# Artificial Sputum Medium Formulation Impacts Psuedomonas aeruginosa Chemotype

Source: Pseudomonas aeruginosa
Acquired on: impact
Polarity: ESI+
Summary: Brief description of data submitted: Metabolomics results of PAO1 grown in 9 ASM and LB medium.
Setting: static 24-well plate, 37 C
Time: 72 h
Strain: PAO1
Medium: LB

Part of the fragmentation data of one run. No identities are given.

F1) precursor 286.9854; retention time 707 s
peakList <- data.frame(mz = c(175.0621, 186.0547, 188.0708, 210.0778, 176.0656, 146.0622, 161.0501, 159.0703, 244.1687, 198.0926, 213.1111, 201.0793, 184.0732, 242.0964, 187.0609, 189.0776, 203.1006, 173.0803, 229.0876, 147.0646, 202.0833, 285.3385),
  h = c(9999, 8168, 3818, 2583, 2053, 1567, 1412, 1390, 1346, 1258, 1192, 1170, 1148, 1103, 1081, 1016, 971, 927, 905, 839, 839, 839))

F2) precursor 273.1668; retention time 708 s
peakList <- data.frame(mz = c(273.1697, 232.0613, 144.9940, 154.1369, 175.0633, 157.0845, 105.0867, 148.0854, 172.0768, 146.0582, 134.0603, 186.0503),
  h = c(9999, 4558, 2719, 988, 895, 628, 581, 581, 512, 500, 488, 442))

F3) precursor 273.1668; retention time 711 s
peakList <- data.frame(mz = c(273.1661, 232.0626, 144.9934, 172.0810, 255.1749, 175.0594, 173.0821, 230.1397, 106.0851, 146.0619, 168.0673, 233.0695, 187.0520, 231.1242),
  h = c(9999, 2383, 2090, 568, 568, 537, 487, 487, 467, 446, 406, 395, 385, 385))

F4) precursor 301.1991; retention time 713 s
peakList <- data.frame(mz = c(301.1995, 157.0817, 159.1161, 86.0686, 284.1726, 199.1292, 173.9872, 175.0642),
  h = c(9999, 1023, 998, 638, 529, 518, 505, 505))

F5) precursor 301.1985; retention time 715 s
peakList <- data.frame(mz = c(301.1980, 299.2213, 179.1091, 217.0975, 255.1577, 256.1571, 175.0599, 190.0506, 163.0460, 241.2401, 155.0668),
  h = c(9999, 668, 520, 503, 503, 421, 371, 371, 355, 338, 322))

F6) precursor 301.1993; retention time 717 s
peakList <- data.frame(mz = c(301.2004, 165.0955, 244.1642, 171.9848, 242.1956, 188.0728),
  h = c(9999, 597, 464, 401, 375, 357))

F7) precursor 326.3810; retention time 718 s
peakList <- data.frame(mz = c(326.3793, 186.2233, 187.2249, 111.1203, 184.2093, 284.2890, 120.0455, 77.0397, 86.1052, 283.1362, 172.0448, 183.0636, 197.0820, 228.1294, 121.0616, 141.0702, 137.0579, 181.1641, 109.0654, 157.0845, 271.1367, 129.0679),
  h = c(9999, 2140, 352, 181, 179, 165, 160, 141, 133, 133, 131, 131, 125, 123, 117, 112, 109, 109, 107, 107, 107, 104))

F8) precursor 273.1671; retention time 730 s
peakList <- data.frame(mz = c(273.1670, 232.0633, 91.0530, 215.1379, 231.1626, 271.1892, 233.0620, 213.2098, 128.1049),
  h = c(9999, 1872, 624, 578, 509, 509, 485, 474, 439))

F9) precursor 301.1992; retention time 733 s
peakList <- data.frame(mz = c(301.1992, 255.1581, 109.0650, 240.2267, 91.0521, 127.0882, 211.1007, 256.1599),
  h = c(9999, 475, 400, 383, 350, 342, 342, 317))

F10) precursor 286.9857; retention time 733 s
peakList <- data.frame(mz = c(175.0625, 188.0763, 186.0568, 240.2345, 146.0592, 70.0648, 160.0787, 273.9672, 144.1035, 177.0676, 181.0658, 187.0569, 176.0697, 258.0559),
  h = c(9999, 5195, 5116, 5000, 3148, 2440, 2205, 2086, 1928, 1614, 1614, 1614, 1574, 1535))

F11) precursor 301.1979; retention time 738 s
peakList <- data.frame(mz = c(301.1981, 194.0867, 240.2284, 118.0843, 145.0246, 83.0512, 215.1288, 259.0779),
  h = c(9999, 494, 494, 484, 453, 443, 443, 402))

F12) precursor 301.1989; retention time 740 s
peakList <- data.frame(mz = c(301.1995, 241.1299, 213.1111, 270.2448, 160.0725, 231.9515, 283.1517, 299.2232, 241.0763, 159.1160, 187.2269, 258.0712),
  h = c(9999, 692, 648, 527, 494, 483, 472, 461, 450, 428, 428, 428))

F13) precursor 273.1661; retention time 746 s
peakList <- data.frame(mz = c(273.1659, 232.0582, 176.0621, 189.0549, 173.0793, 203.1511, 174.0707, 123.0798, 160.0718, 95.0865, 215.1233),
  h = c(9999, 2202, 662, 652, 463, 397, 378, 369, 369, 359, 359))

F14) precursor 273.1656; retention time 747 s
peakList <- data.frame(mz = c(273.1652, 232.0613, 144.9889, 159.0714, 107.0840, 131.0847, 187.0559, 209.9754, 233.0592),
  h = c(9999, 6039, 768, 615, 567, 555, 520, 485, 473))

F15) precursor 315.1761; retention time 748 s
peakList <- data.frame(mz = c(315.1757, 232.0590, 188.0703, 313.3616, 183.0616, 118.0873, 268.0938, 278.1837, 100.0766, 121.0657, 143.0760, 150.0646, 149.0944, 176.0686, 184.0641, 146.0537),
  h = c(9999, 3435, 1758, 1343, 1114, 658, 658, 658, 604, 577, 577, 577, 564, 564, 550, 523))

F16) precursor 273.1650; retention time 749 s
peakList <- data.frame(mz = c(273.1652, 232.0596, 175.0573, 144.9935, 122.9992, 116.0499, 212.2366, 185.0772, 212.0717, 193.0406),
  h = c(9999, 3903, 953, 915, 644, 567, 567, 541, 515, 490))

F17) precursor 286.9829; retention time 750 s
peakList <- data.frame(mz = c(175.0606, 186.0540, 188.0686, 174.0531, 176.0696, 146.0606, 240.2704, 157.0441, 216.0987, 285.1223, 120.1006, 104.9939, 203.0853, 144.0431, 285.2004, 210.0773, 195.0847, 187.0613, 212.0164, 201.0800, 141.0904, 171.0651),
  h = c(9999, 6972, 5895, 4623, 3191, 2475, 2117, 2019, 1953, 1823, 1661, 1628, 1530, 1466, 1466, 1433, 1401, 1368, 1368, 1335, 1302, 1302))

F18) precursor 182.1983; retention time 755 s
peakList <- data.frame(mz = c(182.1980, 83.0901, 100.1150, 124.0918, 156.0876),
  h = c(9999, 2081, 1815, 1312, 838))

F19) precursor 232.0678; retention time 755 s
peakList <- data.frame(mz = c(232.0677, 144.9953, 100.0774, 128.1085, 135.1055, 145.0139, 82.9475, 86.1014, 138.0601, 113.0967, 190.0954, 162.0532, 146.9640, 213.1312, 191.1064, 126.0978),
  h = c(9999, 3720, 1164, 677, 511, 503, 456, 441, 385, 378, 370, 362, 354, 330, 323, 299))

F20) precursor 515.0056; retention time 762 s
peakList <- data.frame(mz = c(186.9944, 104.9916, 268.9975, 187.9975),
  h = c(9999, 5078, 4816, 563))

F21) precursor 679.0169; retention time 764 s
peakList <- data.frame(mz = c(268.9990, 186.9957, 104.9923, 433.0073, 351.0017, 270.0045),
  h = c(9999, 4882, 1449, 1105, 870, 834))

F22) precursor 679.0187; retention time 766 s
peakList <- data.frame(mz = c(269.0000, 186.9961, 433.0086, 104.9927, 270.0036, 351.0025, 228.9859, 187.9987),
  h = c(9999, 4572, 1705, 1244, 856, 527, 431, 420))

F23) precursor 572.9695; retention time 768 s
peakList <- data.frame(mz = c(186.9957, 268.9993, 104.9923, 244.9544, 246.9527, 164.0298, 162.0525, 245.9564, 188.0019, 228.9830, 184.8893, 162.9506),
  h = c(9999, 7416, 6840, 5375, 1998, 1861, 1310, 792, 611, 540, 522, 411))

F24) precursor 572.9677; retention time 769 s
peakList <- data.frame(mz = c(186.9954, 268.9987, 104.9918, 244.9563, 164.0289, 246.9502, 134.0176, 270.0033, 80.9482, 245.9592, 162.9527, 202.9716),
  h = c(9999, 8529, 4934, 4265, 1362, 899, 702, 644, 581, 447, 439, 422))

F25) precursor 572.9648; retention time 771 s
peakList <- data.frame(mz = c(186.9962, 104.9917, 268.9971, 244.9540, 246.9497, 164.0303, 228.9824, 80.9474, 283.0723, 162.0542, 162.9535, 180.0053, 144.0627, 197.0743, 292.9565, 280.8714, 272.0505, 244.8445, 314.0163, 226.2128, 82.9479, 232.0584),
  h = c(9999, 7074, 5541, 2475, 2219, 2121, 1296, 1232, 804, 665, 622, 622, 590, 568, 547, 536, 525, 514, 514, 504, 493, 482))
